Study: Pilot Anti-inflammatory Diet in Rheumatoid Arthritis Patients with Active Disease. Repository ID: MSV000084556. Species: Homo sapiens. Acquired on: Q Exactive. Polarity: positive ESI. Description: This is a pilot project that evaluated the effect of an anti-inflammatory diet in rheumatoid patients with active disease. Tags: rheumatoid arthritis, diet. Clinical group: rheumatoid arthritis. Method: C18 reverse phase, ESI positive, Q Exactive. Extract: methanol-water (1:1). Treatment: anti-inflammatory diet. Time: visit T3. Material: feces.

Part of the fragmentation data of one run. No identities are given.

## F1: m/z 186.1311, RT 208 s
61.0113 (42)
62.9906 (12)
75.0268 (24)
77.0060 (8)
79.0218 (54)
93.0372 (42)
95.0164 (26)
107.0529 (14)
145.1044 (25)
163.1150 (100)

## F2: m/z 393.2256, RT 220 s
70.0658 (10)
81.0704 (6)
83.9857 (6)
286.1344 (7)
311.2652 (9)
321.1465 (8)
357.2048 (11)
357.2726 (9)
375.2143 (17)
393.2267 (100)

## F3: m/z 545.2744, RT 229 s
148.0737 (12)
180.1023 (10)
189.1032 (16)
231.1125 (8)
253.0961 (10)
273.1215 (10)
315.1678 (49)
398.2043 (8)
527.3243 (10)
545.2746 (100)

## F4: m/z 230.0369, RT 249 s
57.9977 (30)
73.0267 (26)
137.8427 (31)
148.0871 (98)
230.0370 (100)

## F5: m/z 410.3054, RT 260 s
65.0964 (5)
256.2758 (6)
298.9166 (6)
309.1978 (11)
410.3073 (100)

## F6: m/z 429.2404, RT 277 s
76.0950 (4)
88.0000 (5)
107.0860 (6)
109.1018 (6)
119.0860 (6)
121.1015 (5)
393.2787 (9)
429.2387 (100)

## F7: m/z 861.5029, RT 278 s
80.9485 (26)
175.9376 (6)
198.9061 (7)
413.2663 (92)
435.2487 (100)
471.2241 (48)
471.3073 (68)

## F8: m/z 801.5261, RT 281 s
411.2509 (100)
412.2542 (13)
413.2661 (94)

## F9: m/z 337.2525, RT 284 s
95.0860 (11)
107.0860 (11)
145.1014 (14)
209.1325 (14)
213.1640 (10)
227.1437 (14)
255.1749 (13)
309.2577 (18)
319.2428 (38)
337.2495 (100)

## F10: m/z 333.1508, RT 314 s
71.0863 (17)
81.0342 (8)
81.0705 (8)
99.0812 (9)
123.1175 (6)
219.1395 (9)
264.0811 (10)
281.1021 (7)
331.1342 (14)
333.1516 (100)

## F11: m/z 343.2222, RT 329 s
67.0551 (6)
69.0707 (7)
81.0705 (16)
95.0167 (7)
95.0862 (12)
109.1016 (10)
169.1999 (6)
185.1326 (7)
264.2708 (6)
343.2236 (100)

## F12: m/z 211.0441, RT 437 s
119.9574 (31)
137.9676 (5)
150.0663 (8)
151.0114 (13)
151.0695 (4)
152.0068 (100)
168.0766 (26)
169.0810 (19)
187.9952 (4)
211.0445 (5)

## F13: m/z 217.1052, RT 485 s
175.0983 (5)
176.0930 (7)
217.1041 (100)

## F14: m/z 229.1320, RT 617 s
65.0268 (7)
106.0403 (5)
106.0530 (5)
147.0667 (12)
147.0794 (16)
187.0980 (32)
188.1060 (100)
